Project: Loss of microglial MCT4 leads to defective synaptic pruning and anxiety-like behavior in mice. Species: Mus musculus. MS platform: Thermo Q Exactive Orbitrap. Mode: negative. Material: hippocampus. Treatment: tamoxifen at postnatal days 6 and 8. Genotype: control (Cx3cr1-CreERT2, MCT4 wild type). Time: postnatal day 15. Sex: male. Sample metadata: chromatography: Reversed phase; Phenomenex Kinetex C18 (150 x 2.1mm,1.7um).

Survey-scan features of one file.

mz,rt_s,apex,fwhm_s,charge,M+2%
750.901,48,1.3e4,2,-,-
684.913,48,1.3e4,2,-,-
642.846,48,1.3e4,2,-,-
584.938,48,9.5e4,3,1,17
488.919,48,7.9e4,3,-,-
616.886,48,7.4e4,2,-,-
630.902,48,7.2e4,2,-,-
490.915,48,6.9e4,4,-,-
548.899,48,6.4e4,2,-,-
698.889,48,5.4e4,2,-,-
586.897,48,5.3e4,3,-,-
570.922,48,4.8e4,4,-,-
714.862,48,3.5e4,2,-,-
504.932,48,3.4e4,3,-,-
602.911,48,3.3e4,2,-,-
728.879,48,3.1e4,2,-,-
684.873,48,3.1e4,3,-,-
638.888,48,3.1e4,3,-,-
129.966,48,2.5e4,2,-,-
738.822,48,2.4e4,2,-,-
646.876,48,2.4e4,2,-,-
632.859,48,2.4e4,2,-,-
618.885,48,2.3e4,2,-,-
588.894,48,2.3e4,2,-,-
670.834,48,2.2e4,2,-,-
588.855,48,2.0e4,2,-,-
700.888,48,1.8e4,2,-,-
556.906,48,1.8e4,3,-,-
452.901,48,1.8e4,2,-,-
796.866,48,1.7e4,2,-,-
782.850,48,1.6e4,2,-,-
716.861,48,1.5e4,2,-,-
878.869,48,1.5e4,2,-,-
410.909,48,1.4e4,2,-,-
364.945,48,1.3e4,4,-,-
230.046,48,1.0e4,2,-,-
324.913,49,9.5e4,3,-,-
210.962,49,9.0e4,5,-,-
504.894,49,8.9e4,2,-,-
422.890,49,7.2e4,2,-,-
